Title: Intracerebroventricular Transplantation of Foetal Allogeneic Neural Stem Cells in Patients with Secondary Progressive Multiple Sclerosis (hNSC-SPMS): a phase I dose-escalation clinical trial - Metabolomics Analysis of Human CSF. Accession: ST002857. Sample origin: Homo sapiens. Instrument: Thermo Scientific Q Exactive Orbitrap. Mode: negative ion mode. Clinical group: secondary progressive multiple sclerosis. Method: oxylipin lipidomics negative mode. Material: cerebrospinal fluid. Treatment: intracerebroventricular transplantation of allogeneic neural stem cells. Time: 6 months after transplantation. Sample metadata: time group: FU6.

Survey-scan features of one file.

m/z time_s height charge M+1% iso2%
239.129 152 2.0e4 - - -
218.982 152 2.9e5 - - -
130.983 152 4.0e4 - - -
226.997 152 4.0e4 - - -
225.915 152 3.2e4 - - -
257.176 152 3.2e4 - - -
162.838 153 2.1e4 - - -
237.044 154 3.5e4 - - -
409.224 154 2.3e4 - - -
170.833 155 3.8e4 - - -
417.214 155 3.7e4 - - -
168.836 155 2.7e4 - - -
411.239 156 5.6e4 - - -
309.102 156 2.5e4 - - -
233.947 156 2.6e4 - - -
487.255 157 5.7e4 - - -
118.926 157 5.3e4 - - -
281.950 157 2.6e4 - - -
287.151 157 2.6e4 - - -
160.841 157 2.2e4 - - -
367.159 158 1.1e5 1 20 -
206.972 158 3.9e4 - - -
164.930 158 3.0e4 - - -
271.155 158 6.2e4 - - -
242.038 159 1.8e5 - - -
211.046 159 1.5e5 - - -
243.036 159 1.4e5 - - -
168.999 159 8.7e4 - - -
371.190 159 7.9e4 1 24 -
151.988 159 5.3e4 - - -
164.895 159 3.8e4 - - -
152.985 159 3.4e4 - - -
289.042 159 2.8e4 - - -
287.045 159 2.4e5 - - -
385.962 159 4.0e4 - - -
365.904 159 3.7e4 - - -
288.044 159 3.7e4 - - -
277.016 159 3.4e4 - - -
183.912 159 2.7e4 - - -
340.964 159 2.5e4 - - -
343.962 159 2.4e4 - - -
367.901 159 2.3e4 - - -
485.978 159 2.1e4 - - -
257.914 160 2.7e4 - - -
285.171 161 2.2e4 - - -
215.129 161 1.3e5 1 15 -
355.177 162 2.5e4 - - -
115.920 164 3.0e5 - - -
339.182 164 8.1e4 - - -
210.950 164 2.4e4 - - -
369.174 164 4.9e4 - - -
152.978 164 5.3e4 - - -
208.061 165 2.1e4 - - -
431.229 166 1.0e5 1 20 -
453.211 166 2.5e4 - - -
245.083 166 3.4e4 - - -
339.920 167 3.2e4 - - -
150.982 167 2.2e4 - - -
205.988 167 3.0e4 - - -
230.956 167 2.0e4 - - -
181.897 168 2.9e4 - - -
249.978 169 3.1e5 - - -
237.044 169 3.6e4 - - -
166.050 169 2.4e4 - - -
180.973 169 1.0e5 - - -
310.164 169 3.6e4 - - -
303.989 170 1.5e5 - - -
226.987 170 7.7e4 - - -
179.071 170 2.9e4 - - -
300.026 171 1.4e5 - - -
225.007 171 1.0e5 - - -
301.024 171 9.9e4 - - -
345.032 171 3.8e4 - - -
353.014 171 3.8e4 - - -
367.014 171 3.7e4 - - -
178.948 171 2.5e4 - - -
116.920 172 4.1e4 - - -
251.096 172 8.4e4 - - -
127.039 172 2.6e4 - - -
255.160 173 2.3e4 - - -
369.175 174 7.5e4 1 23 -
250.982 174 2.3e4 - - -
301.166 174 1.9e4 - - -
221.983 175 3.7e4 - - -
239.949 175 3.2e4 - - -
229.062 177 1.1e5 - - -
375.027 177 3.8e4 - - -
228.054 177 3.1e4 - - -
364.998 177 2.4e4 - - -
419.052 177 2.2e4 - - -
118.926 178 5.1e4 - - -
127.039 178 2.4e4 - - -
199.134 178 8.3e4 1 15 -
255.103 178 2.0e4 - - -
304.040 178 3.8e4 - - -
269.140 179 2.0e4 - - -
247.983 180 2.1e4 - - -
273.171 180 6.4e4 - - -
127.039 181 2.5e4 - - -
624.340 181 2.0e4 - - -
377.004 181 2.1e4 - - -
613.360 181 4.4e4 - - -
289.070 181 3.4e4 - - -
221.082 182 1.9e5 1 14 -
302.005 182 6.8e4 - - -
303.003 182 4.9e4 - - -
282.995 182 4.3e4 - - -
347.012 182 4.1e4 - - -
281.137 182 3.9e4 - - -
127.039 183 2.6e4 - - -
211.134 183 3.2e4 - - -
299.187 183 3.2e4 - - -
362.173 184 2.1e4 - - -
317.197 184 2.2e4 - - -
375.025 185 2.0e5 1 29 18
357.014 185 8.9e4 1 25 -
229.144 185 1.3e5 1 13 -
159.893 186 6.0e4 - - -
351.035 186 1.0e5 1 24 47
413.975 186 9.6e4 1 22 -
291.016 186 7.5e4 - - -
300.043 186 4.5e4 - - -
316.057 186 4.0e4 - - -
359.022 186 2.8e4 - - -
365.035 186 2.7e4 - - -
315.058 187 2.2e5 - - -
403.946 187 1.7e5 1 29 53
385.022 187 4.2e4 - - -
439.153 187 3.9e4 - - -
317.055 187 3.1e4 - - -
511.292 187 2.6e4 - - -
239.092 187 8.8e4 - - -
195.102 187 3.1e4 - - -
127.039 187 2.7e4 - - -
624.339 188 3.3e4 - - -
217.112 188 2.9e4 - - -
249.113 188 6.0e4 - - -
464.302 189 2.9e4 - - -
221.118 189 1.2e5 - - -
289.106 189 3.8e4 - - -
259.119 191 2.2e4 - - -
223.134 192 2.1e5 1 13 -
315.182 193 8.2e4 1 16 -
215.165 193 5.7e4 - - -
209.154 193 1.5e5 1 14 -
253.145 193 7.6e4 1 17 -
127.039 193 2.4e4 - - -
321.132 193 2.1e4 - - -
271.192 195 2.7e4 - - -
300.026 196 6.0e4 - - -
193.086 196 1.2e5 - - -
301.024 196 5.4e4 - - -
427.032 196 3.3e4 - - -
204.940 196 2.3e4 - - -
299.027 196 3.3e5 - - -
255.054 196 4.6e4 - - -
264.030 196 2.8e4 - - -
458.001 196 2.1e4 - - -
253.217 196 2.0e4 - - -
300.043 197 2.9e5 1 8 -
316.058 197 2.2e5 - - -
413.975 197 2.0e5 1 21 12
684.036 197 1.1e5 1 56 -
301.041 197 1.0e5 - - -
357.016 197 9.9e4 1 33 -
370.977 197 8.8e4 - - -
368.977 197 7.5e4 - - -
371.975 197 7.3e4 - - -
359.022 197 7.2e4 - - -
292.016 197 6.7e4 - - -
226.024 197 5.5e4 - - -
293.013 197 5.5e4 - - -
372.973 197 4.8e4 - - -
240.064 197 4.5e4 - - -
171.019 197 3.6e4 - - -
246.994 197 3.3e4 - - -
507.031 197 3.2e4 - - -
383.033 197 3.1e4 - - -
431.031 197 3.1e4 - - -
355.029 197 3.0e4 - - -
393.053 197 2.9e4 - - -
401.951 197 2.9e4 - - -
441.920 197 2.6e4 - - -
359.003 197 2.3e4 - - -
280.988 197 2.1e4 - - -
438.965 197 2.1e4 - - -
397.980 197 2.1e4 - - -
407.069 197 3.2e5 1 22 12
385.023 197 2.3e5 1 21 12
320.033 197 1.7e5 - - -
375.025 197 1.3e5 1 22 -
686.012 197 1.2e5 1 51 33
287.045 197 1.2e5 - - -
461.960 197 8.3e4 1 32 45
434.991 197 8.1e4 - - -
301.006 197 8.0e4 - - -
272.993 197 7.4e4 - - -
154.946 197 7.2e4 - - -
208.976 197 7.0e4 - - -
418.962 197 6.8e4 - - -
227.986 197 6.7e4 - - -
419.961 197 6.6e4 - - -
421.085 197 5.9e4 - - -
228.984 197 5.8e4 - - -
416.962 197 5.5e4 - - -
561.976 197 5.4e4 - - -
400.989 197 5.2e4 - - -
527.021 197 5.0e4 - - -
245.997 197 5.0e4 - - -
454.982 197 4.8e4 - - -
405.089 197 4.3e4 - - -
559.997 197 4.1e4 - - -
453.013 197 3.9e4 - - -
420.958 197 3.8e4 - - -
397.004 197 3.7e4 - - -
399.010 197 3.4e4 - - -
282.995 197 3.3e4 - - -
446.085 197 3.3e4 - - -
405.028 197 3.2e4 - - -
215.005 197 2.7e4 - - -
127.039 197 2.6e4 - - -
405.053 197 2.6e4 - - -
446.995 197 2.6e4 - - -
335.042 197 2.3e4 - - -
451.931 197 2.2e4 - - -
367.035 197 2.1e4 - - -
210.955 197 2.0e4 - - -
567.089 197 2.0e4 - - -
345.032 197 2.0e4 - - -
321.030 197 5.0e4 - - -
297.582 197 4.6e4 - - -
317.626 197 3.4e4 - - -
387.098 197 2.9e4 - - -
439.923 197 2.7e4 - - -
269.176 197 2.3e4 - - -
390.077 197 2.1e4 - - -
409.931 197 2.0e4 - - -
227.165 198 1.2e5 1 16 -
296.511 198 3.1e4 - - -
223.376 198 2.7e4 - - -
316.445 198 2.6e4 - - -
135.047 198 2.5e4 - - -
222.679 198 2.2e4 - - -
118.926 199 4.0e4 - - -
191.107 199 2.1e4 - - -
177.091 200 3.2e4 - - -
156.980 200 2.9e4 - - -
285.207 200 2.5e4 - - -
257.914 201 2.1e4 - - -
329.234 202 1.5e5 - - -
269.213 203 1.5e5 - - -
430.006 203 9.1e4 - - -
729.179 203 7.7e4 - - -
375.024 203 1.7e5 - - -
353.013 203 1.3e5 - - -
445.085 203 1.3e5 - - -
160.892 203 9.5e4 - - -
243.035 203 2.7e5 - - -
221.048 203 2.7e5 - - -
339.984 203 1.7e5 - - -
223.680 203 1.6e5 - - -
381.966 203 1.6e5 - - -
173.081 203 1.3e5 - - -
173.118 203 1.2e5 - - -
150.008 204 2.7e5 - - -
151.005 204 2.4e5 - - -
315.075 204 2.3e5 - - -
411.239 204 2.0e5 - - -
433.965 204 1.5e5 - - -
225.757 204 1.4e5 - - -
162.893 204 1.2e5 - - -
384.950 204 1.1e5 - - -
307.035 204 3.4e5 - - -
277.034 204 2.5e5 - - -
463.234 204 2.5e5 - - -
380.949 204 2.0e5 - - -
285.083 204 1.8e5 - - -
203.059 204 1.7e5 - - -
316.057 204 1.6e5 - - -
327.034 204 1.1e5 - - -
351.034 204 2.4e5 - - -
158.978 204 1.6e5 - - -
328.956 204 1.5e5 - - -
150.988 204 1.3e5 - - -
600.026 205 1.7e5 - - -
145.049 205 9.3e4 - - -
223.676 205 2.6e5 - - -
530.043 205 1.9e5 - - -
608.037 205 1.6e5 - - -
192.981 205 1.2e5 - - -
121.028 205 1.3e5 - - -
201.038 205 1.2e5 - - -
146.922 205 1.1e5 - - -
241.447 205 1.1e5 - - -
779.365 205 1.1e5 - - -
146.982 205 8.7e4 - - -
160.892 205 8.6e4 - - -
309.032 205 8.2e4 - - -
134.046 205 8.0e4 - - -
143.070 205 7.8e4 - - -
102.932 205 5.5e4 - - -
164.927 206 1.2e5 - - -
135.044 206 7.3e4 - - -
125.071 206 5.2e4 - - -
321.982 206 1.3e5 - - -
381.987 206 7.9e4 - - -
482.002 206 6.9e4 - - -
730.179 206 6.3e4 - - -
181.098 206 4.0e4 - - -
150.011 206 4.0e4 - - -
373.953 206 3.2e5 1 25 37
655.160 206 1.7e5 - - -
223.124 206 1.4e5 - - -
365.921 206 9.7e4 - - -
294.994 206 6.5e4 - - -
657.158 206 6.4e4 - - -
331.026 206 5.5e4 - - -
382.003 207 1.6e5 - - -
497.093 207 1.2e5 1 48 -
355.987 207 9.1e4 - - -
583.139 207 7.8e4 - - -
161.012 207 6.5e4 - - -
154.086 207 5.9e4 - - -
127.050 207 5.7e4 - - -
138.055 207 4.5e4 - - -
171.027 207 1.2e5 - - -
115.039 207 1.1e5 - - -
375.024 207 9.8e4 - - -
137.071 207 7.1e4 - - -
132.867 207 6.2e4 - - -
151.050 207 6.1e4 - - -
571.112 207 5.7e4 - - -
430.006 207 1.0e5 - - -
582.141 207 9.8e4 - - -
149.071 207 6.2e4 - - -
191.946 207 4.8e4 - - -
133.040 207 3.4e4 - - -
134.864 207 3.3e4 - - -
183.113 207 3.3e4 - - -
180.923 207 3.0e4 - - -
137.034 207 2.7e4 - - -
154.097 207 2.5e4 - - -
243.160 208 2.3e5 - - -
159.893 208 7.5e4 - - -
215.009 208 6.0e4 - - -
125.034 208 4.3e4 - - -
302.985 208 4.1e4 - - -
175.959 208 3.7e4 - - -
148.918 208 3.6e4 - - -
101.023 208 3.2e4 - - -
363.043 208 2.9e4 - - -
125.060 208 2.1e4 - - -
242.943 208 7.5e4 - - -
146.938 208 7.2e4 - - -
161.893 208 6.2e4 - - -
118.926 208 5.2e4 - - -
408.972 208 3.8e4 - - -
169.097 208 4.2e4 - - -
168.102 208 3.9e4 - - -
425.933 208 3.1e4 - - -
112.998 208 2.7e4 - - -
111.007 208 2.2e4 - - -
346.054 209 1.7e5 - - -
494.110 209 1.4e5 1 30 -
123.055 209 8.1e4 - - -
156.998 209 2.9e4 - - -
744.141 209 2.3e4 - - -
171.946 209 2.1e4 - - -
132.044 209 2.1e4 - - -
134.894 209 7.8e4 - - -
190.928 209 5.0e4 - - -
137.023 209 2.8e4 - - -
173.030 209 2.8e4 - - -
187.941 209 2.7e4 - - -
357.014 209 7.8e4 - - -
499.090 209 6.9e4 - - -
283.192 209 5.9e4 - - -
261.942 209 4.4e4 - - -
387.097 209 3.8e4 - - -
183.138 209 3.6e4 - - -
286.970 209 2.4e4 - - -
155.045 209 2.0e4 - - -
124.050 210 3.0e4 - - -
194.049 210 2.4e4 - - -
188.136 210 2.3e4 - - -
318.037 210 2.0e4 - - -
119.060 210 2.0e4 - - -
187.097 210 1.1e5 - - -
180.973 210 8.7e4 - - -
102.947 210 2.5e4 - - -
128.071 210 2.3e4 - - -
110.023 210 2.2e4 - - -
192.928 210 4.6e4 - - -
201.113 210 4.5e4 - - -
267.072 210 3.6e4 - - -
125.872 210 2.6e4 - - -
155.070 210 2.5e4 - - -
247.170 210 2.1e4 - - -
190.098 210 2.0e4 - - -
373.045 211 2.3e5 1 25 18
